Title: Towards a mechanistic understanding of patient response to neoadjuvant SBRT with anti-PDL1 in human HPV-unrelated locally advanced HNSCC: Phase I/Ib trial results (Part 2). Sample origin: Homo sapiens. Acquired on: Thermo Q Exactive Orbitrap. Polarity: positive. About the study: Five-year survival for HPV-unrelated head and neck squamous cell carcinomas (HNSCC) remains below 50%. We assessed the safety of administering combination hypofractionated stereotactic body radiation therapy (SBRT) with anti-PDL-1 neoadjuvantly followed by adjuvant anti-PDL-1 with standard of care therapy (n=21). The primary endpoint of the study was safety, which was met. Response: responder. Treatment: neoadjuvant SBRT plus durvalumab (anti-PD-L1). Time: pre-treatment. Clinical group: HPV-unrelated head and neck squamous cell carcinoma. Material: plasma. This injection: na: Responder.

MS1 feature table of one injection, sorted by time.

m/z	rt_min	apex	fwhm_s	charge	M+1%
133.993	0.77	5.3e4	5	-	-
111.541	0.77	4.9e4	4	-	-
634.104	0.77	2.4e5	4	-	-
99.092	0.77	1.6e5	8	-	-
176.010	0.77	1.5e5	20	-	-
333.059	0.77	1.5e5	3	-	-
115.086	0.77	1.4e5	15	-	-
675.079	0.77	1.3e5	3	-	-
957.179	0.77	1.1e5	3	-	-
205.086	0.77	1.1e5	11	-	-
188.074	0.77	8.0e4	10	-	-
419.958	0.77	6.6e4	2	-	-
679.062	0.77	5.7e4	3	-	-
165.011	0.77	5.6e4	2	-	-
73.065	0.77	5.6e4	3	-	-
103.086	0.77	4.5e4	2	-	-
153.993	0.77	4.3e4	7	-	-
125.096	0.77	4.1e4	4	-	-
106.086	0.78	1.0e5	5	-	-
96.515	0.78	1.0e5	6	-	-
172.152	0.78	3.5e4	4	-	-
248.096	0.78	2.3e5	7	-	-
386.990	0.78	2.3e5	5	-	-
646.101	0.78	2.3e5	8	-	-
133.032	0.78	1.6e5	2	-	-
676.077	0.78	1.4e5	6	-	-
636.104	0.78	1.3e5	12	-	-
132.983	0.78	8.1e4	7	-	-
176.055	0.78	6.9e4	11	-	-
87.044	0.78	4.4e4	2	-	-
177.087	0.79	3.4e5	19	-	-
933.198	0.79	2.0e5	8	-	-
210.009	0.79	2.0e5	11	-	-
108.023	0.79	2.0e5	10	-	-
385.991	0.79	1.8e5	5	-	-
299.105	0.79	1.3e5	7	-	-
148.042	0.79	8.7e4	1	-	-
195.525	0.79	6.3e4	3	-	-
140.068	0.79	5.3e4	1	-	-
214.988	0.79	5.2e4	28	-	-
117.102	0.79	3.2e5	6	-	-
168.982	0.79	2.0e5	13	-	-
130.987	0.79	1.4e5	7	-	-
135.003	0.79	8.7e4	2	-	-
175.514	0.79	6.9e4	3	-	-
121.023	0.79	5.7e4	5	-	-
609.145	0.80	2.0e5	6	-	-
112.519	0.80	1.3e5	3	-	-
155.003	0.80	1.0e5	7	-	-
649.099	0.80	6.6e4	4	-	-
162.065	0.80	5.4e4	2	-	-
355.011	0.80	1.9e5	14	-	-
935.197	0.80	1.4e5	6	-	-
192.050	0.80	1.2e5	9	-	-
113.107	0.80	4.3e4	5	-	-
144.085	0.81	5.0e4	5	-	-
208.039	0.81	4.4e4	4	-	-
138.055	0.81	4.4e4	2	-	-
140.988	0.81	4.4e4	5	-	-
934.198	0.83	2.9e5	7	-	-
114.055	0.83	2.5e5	2	-	-
116.107	0.83	2.5e5	5	-	-
111.039	0.83	1.9e5	3	-	-
134.039	0.83	1.8e5	5	-	-
107.518	0.83	7.4e4	8	-	-
697.022	0.83	5.9e4	9	-	-
127.087	0.83	5.9e4	10	-	-
140.082	0.83	5.8e4	12	-	-
637.108	0.83	5.1e4	5	-	-
190.050	0.83	5.1e4	3	-	-
198.097	0.83	4.9e4	7	-	-
127.964	0.83	4.5e4	6	-	-
124.039	0.83	4.2e4	4	-	-
191.091	0.83	4.0e4	6	-	-
196.029	0.83	3.5e4	3	-	-
130.123	0.83	3.5e4	3	-	-
99.080	0.83	3.3e4	2	-	-
955.196	0.83	3.3e4	3	-	-
113.071	0.83	1.7e5	30	-	-
98.096	0.83	6.5e4	14	-	-
90.091	0.83	6.1e4	5	-	-
700.020	0.83	4.8e4	7	-	-
936.198	0.83	4.6e4	5	-	-
132.048	0.83	4.6e4	2	-	-
127.968	0.83	3.9e4	4	-	-
190.029	0.83	3.5e4	4	-	-
109.101	0.83	3.4e4	5	-	-
106.520	0.84	2.2e5	7	-	-
356.009	0.84	1.3e5	12	-	-
630.107	0.84	7.0e4	7	-	-
159.083	0.84	4.6e4	14	-	-
163.075	0.84	3.3e4	3	-	-
145.097	0.84	1.5e5	13	-	-
89.071	0.84	9.0e4	11	-	-
129.980	0.84	7.8e4	10	-	-
359.007	0.84	5.3e4	3	-	-
352.016	0.85	1.5e5	14	-	-
134.117	0.85	1.3e5	5	-	-
120.025	0.85	8.9e4	4	-	-
237.097	0.85	6.6e4	10	-	-
72.044	0.85	6.5e4	12	-	-
176.983	0.85	6.4e4	6	-	-
157.086	0.85	5.4e4	30	-	-
131.985	0.85	5.1e4	7	-	-
111.091	0.85	4.0e4	4	-	-
162.034	0.85	2.8e4	3	-	-
107.019	0.85	8.3e4	7	-	-
179.093	0.85	5.2e4	1	-	-
138.480	0.86	5.1e4	2	-	-
162.064	0.86	3.2e4	3	-	-
186.993	0.86	6.6e4	10	-	-
446.993	0.86	6.5e4	7	-	-
137.046	0.87	2.8e5	2	-	-
133.032	0.87	1.3e5	2	-	-
229.154	0.87	1.1e5	2	-	-
187.985	0.87	8.8e4	5	-	-
148.043	0.87	7.2e4	2	-	-
123.047	0.87	4.9e4	1	-	-
101.096	0.87	3.9e4	24	-	-
163.123	0.87	3.3e4	2	-	-
210.061	0.87	2.7e5	4	-	-
123.044	0.87	1.8e5	4	-	-
229.012	0.87	1.3e5	3	-	-
192.069	0.87	1.1e5	2	-	-
231.007	0.87	7.9e4	3	-	-
130.977	0.87	7.9e4	9	-	-
127.979	0.87	7.1e4	7	-	-
127.075	0.87	6.8e4	10	-	-
199.169	0.87	5.0e4	36	-	-
202.029	0.87	4.4e4	2	-	-
208.154	0.87	3.8e4	3	-	-
132.085	0.87	3.6e4	5	-	-
114.055	0.88	2.3e5	6	-	-
119.049	0.88	6.1e4	6	-	-
101.011	0.88	5.1e4	11	-	-
162.076	0.88	4.0e4	3	-	-
629.104	0.89	1.9e5	7	-	-
353.009	0.89	1.5e5	13	-	-
231.084	0.89	1.4e5	3	-	-
147.044	0.89	9.8e4	6	-	-
145.049	0.89	8.0e4	4	-	-
698.024	0.89	7.6e4	8	-	-
388.020	0.89	7.5e4	14	-	-
391.986	0.89	6.2e4	5	-	-
127.039	0.89	5.9e4	8	-	-
205.064	0.89	5.0e4	3	-	-
289.981	0.89	4.9e4	3	-	-
193.034	0.89	4.9e4	6	-	-
538.035	0.89	4.8e4	3	-	-
339.037	0.89	4.8e4	3	-	-
138.055	0.89	4.5e4	5	-	-
250.147	0.89	4.5e4	2	-	-
163.060	0.89	4.2e4	2	-	-
112.519	0.89	1.3e5	3	-	-
141.091	0.89	8.7e4	58	-	-
406.030	0.89	7.1e4	8	-	-
113.060	0.89	6.9e4	55	-	-
180.086	0.89	6.5e4	4	-	-
283.262	0.89	6.0e4	56	-	-
252.943	0.89	5.1e4	53	-	-
137.964	0.89	4.4e4	55	-	-
220.051	0.89	4.4e4	5	-	-
99.080	0.89	3.6e4	7	-	-
175.985	0.90	5.7e4	6	-	-
117.980	0.90	5.6e4	50	-	-
169.097	0.90	4.9e4	10	-	-
132.048	0.90	3.6e4	6	-	-
302.019	0.91	3.4e5	31	-	-
172.977	0.91	3.0e5	51	-	-
236.957	0.91	1.6e5	6	-	-
348.013	0.91	1.4e5	27	-	-
694.018	0.91	1.2e5	7	-	-
172.004	0.91	7.9e4	7	-	-
169.122	0.91	7.6e4	42	-	-
699.022	0.91	7.6e4	8	-	-
387.989	0.91	6.6e4	5	-	-
234.133	0.91	6.1e4	3	-	-
92.071	0.91	5.6e4	20	-	-
368.995	0.91	5.3e4	22	-	-
160.133	0.91	4.9e4	5	-	-
176.128	0.91	4.6e4	3	-	-
172.152	0.91	4.4e4	34	-	-
199.180	0.91	3.1e4	4	-	-
219.047	0.91	3.1e5	55	-	-
695.017	0.91	2.0e5	15	-	-
236.074	0.91	1.0e5	7	-	-
185.988	0.91	7.7e4	8	-	-
214.003	0.91	7.6e4	15	-	-
447.992	0.91	6.3e4	8	-	-
244.497	0.91	6.0e4	1	-	-
132.035	0.91	5.7e4	3	-	-
138.980	0.91	5.1e4	50	-	-
123.117	0.91	4.3e4	3	-	-
121.023	0.91	4.2e4	4	-	-
125.096	0.91	4.1e4	17	-	-
117.074	0.91	3.8e4	3	-	-
185.153	0.91	3.6e4	3	-	-
118.065	0.92	2.9e4	5	-	-
142.123	0.94	5.4e4	26	-	-
112.519	0.94	1.1e5	2	-	-
696.018	0.94	9.1e4	11	-	-
224.988	0.94	5.0e4	3	-	-
135.926	0.94	4.0e4	4	-	-
213.941	0.94	3.5e4	2	-	-
143.930	0.94	3.1e4	3	-	-
661.085	0.95	2.6e4	1	-	-
195.525	0.95	6.7e4	4	-	-
102.066	0.95	3.0e4	4	-	-
175.511	0.96	3.4e5	13	-	-
174.012	0.96	6.4e4	13	-	-
109.515	0.96	1.4e5	41	-	-
88.004	0.96	4.6e4	3	-	-
179.093	0.96	4.6e4	5	-	-
228.232	0.96	4.3e4	10	-	-
220.051	0.96	3.8e4	5	-	-
157.097	0.96	3.1e4	4	-	-
112.519	0.97	1.1e5	1	-	-
101.011	0.97	5.9e4	9	-	-
244.997	0.97	5.2e4	15	-	-
133.101	0.97	3.2e4	2	-	-
100.014	0.97	1.4e5	54	-	-
102.013	0.97	7.9e4	9	-	-
120.102	0.97	6.2e4	28	-	-
142.086	0.97	4.7e4	18	-	-
434.991	0.97	3.9e4	3	-	-
83.085	0.97	3.7e4	4	-	-
720.029	0.97	3.0e4	3	-	-
238.952	0.99	5.9e4	19	-	-
128.071	0.99	5.3e4	54	-	-
580.094	0.99	2.8e4	3	-	-
235.169	0.99	3.3e4	5	-	-
159.102	0.99	2.8e4	3	-	-
483.981	1.00	4.3e4	20	-	-
97.040	1.00	3.3e4	1	-	-
494.963	1.00	3.2e4	3	-	-
697.021	1.00	3.2e4	3	-	-
140.962	1.00	7.1e4	53	-	-
160.097	1.00	7.0e4	12	-	-
372.994	1.00	4.2e4	9	-	-
326.937	1.00	3.3e4	3	-	-
144.138	1.01	1.0e5	23	-	-
139.087	1.01	4.2e4	21	-	-
99.014	1.01	4.2e4	3	-	-
335.018	1.01	5.8e4	40	-	-
157.994	1.01	5.8e4	10	-	-
153.936	1.01	5.2e4	44	-	-
87.044	1.01	5.1e4	53	-	-
355.043	1.01	4.3e4	48	-	-
162.058	1.01	4.2e4	4	-	-
352.046	1.01	3.7e4	5	-	-
102.508	1.02	4.3e4	2	-	-
187.126	1.03	5.0e4	52	-	-
139.112	1.03	3.5e4	5	-	-
716.022	1.03	4.2e4	6	-	-
151.075	1.03	3.2e4	2	-	-
112.520	1.04	1.3e5	6	-	-
73.065	1.04	5.4e4	40	-	-
124.039	1.04	3.9e4	10	-	-
143.930	1.04	3.8e4	5	-	-
351.019	1.04	1.3e5	10	-	-
176.013	1.04	1.2e5	42	-	-
81.520	1.04	6.7e4	12	-	-
303.921	1.04	4.7e4	50	-	-
198.112	1.04	4.3e4	4	-	-
303.023	1.04	3.7e4	4	-	-
88.004	1.04	3.4e4	5	-	-
127.087	1.04	3.4e4	8	-	-
70.013	1.04	3.1e4	5	-	-
363.036	1.05	2.7e5	19	-	-
87.092	1.05	2.3e5	27	-	-
125.107	1.05	1.8e5	22	-	-
370.023	1.05	1.5e5	33	-	-
88.039	1.05	1.4e5	29	-	-
355.024	1.05	1.2e5	42	-	-
145.134	1.05	1.1e5	14	-	-
194.117	1.05	1.0e5	6	-	-
708.038	1.05	9.5e4	10	-	-
162.149	1.05	9.1e4	23	-	-
141.102	1.05	7.7e4	13	-	-
305.018	1.05	7.5e4	44	-	-
493.965	1.05	7.3e4	19	-	-
477.103	1.05	6.5e4	8	-	-
127.123	1.05	6.3e4	22	-	-
146.081	1.05	6.2e4	12	-	-
492.967	1.05	6.1e4	15	-	-
96.044	1.05	5.7e4	14	-	-
234.027	1.05	5.2e4	5	-	-
201.972	1.05	5.1e4	10	-	-
174.012	1.05	4.6e4	14	-	-
199.180	1.05	4.5e4	43	-	-
176.128	1.05	4.3e4	6	-	-
324.001	1.05	4.1e4	7	-	-
83.085	1.05	4.1e4	12	-	-
292.010	1.05	4.0e4	2	-	-
190.050	1.05	4.0e4	12	-	-
213.941	1.05	3.6e4	6	-	-
173.117	1.05	3.6e4	3	-	-
241.216	1.05	3.3e4	4	-	-
181.122	1.05	3.3e4	4	-	-
75.935	1.05	2.8e4	3	-	-
195.138	1.05	2.7e4	3	-	-
104.107	1.05	3.7e5	25	-	-
143.118	1.05	1.3e5	22	-	-
373.015	1.05	8.0e4	35	-	-
388.046	1.05	7.8e4	32	-	-
158.117	1.05	6.1e4	23	-	-
128.118	1.05	5.5e4	21	-	-
163.075	1.05	4.4e4	14	-	-
243.027	1.05	4.3e4	7	-	-
130.123	1.05	4.1e4	8	-	-
332.916	1.05	3.6e4	6	-	-
99.080	1.05	3.0e4	4	-	-
78.999	1.06	6.7e4	51	-	-
220.051	1.06	3.8e4	39	-	-
153.066	1.06	8.3e4	10	-	-
128.107	1.06	5.2e4	25	-	-
354.284	1.06	4.0e4	8	-	-
244.497	1.06	3.7e4	13	-	-
181.026	1.07	2.6e5	9	-	-
133.930	1.07	1.5e5	47	-	-
198.052	1.07	8.2e4	8	-	-
155.107	1.07	6.4e4	53	-	-
490.957	1.07	4.4e4	19	-	-
122.060	1.07	4.4e4	22	-	-
121.023	1.07	4.2e4	4	-	-
445.969	1.07	4.1e4	29	-	-
138.055	1.07	2.7e4	1	-	-
101.012	1.08	6.0e4	5	-	-
226.084	1.09	5.3e4	7	-	-
357.008	1.09	3.9e4	2	-	-
112.075	1.09	3.3e4	3	-	-
218.138	1.09	2.3e5	4	-	-
112.520	1.09	1.3e5	1	-	-
242.034	1.09	5.1e4	19	-	-
389.989	1.09	3.7e4	2	-	-
227.983	1.09	2.8e4	1	-	-
187.981	1.10	3.9e4	4	-	-
171.138	1.10	2.8e4	2	-	-
101.509	1.10	1.2e5	54	-	-
138.480	1.10	5.8e4	24	-	-
193.999	1.10	5.0e4	9	-	-
124.977	1.10	4.9e4	40	-	-
353.045	1.10	4.1e4	5	-	-
133.097	1.10	2.6e4	5	-	-
125.060	1.12	2.9e4	4	-	-
79.042	1.12	3.8e5	23	-	-
237.954	1.12	1.4e5	48	-	-
378.040	1.12	1.2e5	38	-	-
397.071	1.12	7.5e4	19	-	-
232.064	1.12	6.2e4	5	-	-
484.979	1.12	5.2e4	17	-	-
237.945	1.12	4.1e4	38	-	-
326.937	1.12	3.7e4	19	-	-
339.011	1.12	3.4e4	6	-	-
143.107	1.12	3.2e4	3	-	-
198.978	1.12	3.1e4	3	-	-
118.028	1.12	3.1e4	5	-	-
151.035	1.13	1.9e5	49	-	-
137.096	1.13	2.4e4	3	-	-
117.965	1.13	2.6e4	3	-	-
303.022	1.14	3.1e4	8	-	-
126.091	1.14	2.9e4	7	-	-
101.011	1.14	3.9e4	5	-	-
119.014	1.14	3.6e4	4	-	-
102.013	1.15	1.1e5	38	-	-
393.001	1.15	7.1e4	22	-	-
246.079	1.15	4.0e4	3	-	-
102.508	1.15	3.9e4	2	-	-
124.039	1.15	3.6e4	2	-	-
228.232	1.15	3.3e4	6	-	-
187.097	1.15	2.8e4	2	-	-
157.974	1.15	2.5e4	3	-	-
69.994	1.16	3.6e4	19	-	-
307.113	1.16	2.6e4	2	-	-
85.078	1.16	2.5e4	2	-	-
81.053	1.16	1.6e5	23	-	-
88.004	1.17	3.7e4	3	-	-
75.935	1.17	3.3e4	24	-	-
173.117	1.17	3.3e4	3	-	-
125.096	1.17	2.9e4	2	-	-
144.043	1.17	2.8e4	6	-	-
99.014	1.18	4.3e4	8	-	-
112.076	1.18	2.9e4	3	-	-
99.080	1.19	2.6e4	2	-	-
201.008	1.20	1.2e5	17	-	-
135.970	1.20	9.1e4	50	-	-
224.076	1.20	6.3e4	8	-	-
336.018	1.20	5.4e4	42	-	-
136.925	1.20	4.4e4	40	-	-
157.097	1.20	3.8e4	13	-	-
189.959	1.20	3.5e4	2	-	-
160.097	1.20	3.4e4	5	-	-
434.991	1.20	3.2e4	2	-	-
192.967	1.20	3.1e4	5	-	-
372.022	1.20	1.9e5	38	-	-
102.055	1.20	1.9e5	35	-	-
369.024	1.20	1.5e5	42	-	-
489.958	1.20	1.3e5	21	-	-
488.960	1.20	8.6e4	31	-	-
509.990	1.20	4.4e4	17	-	-
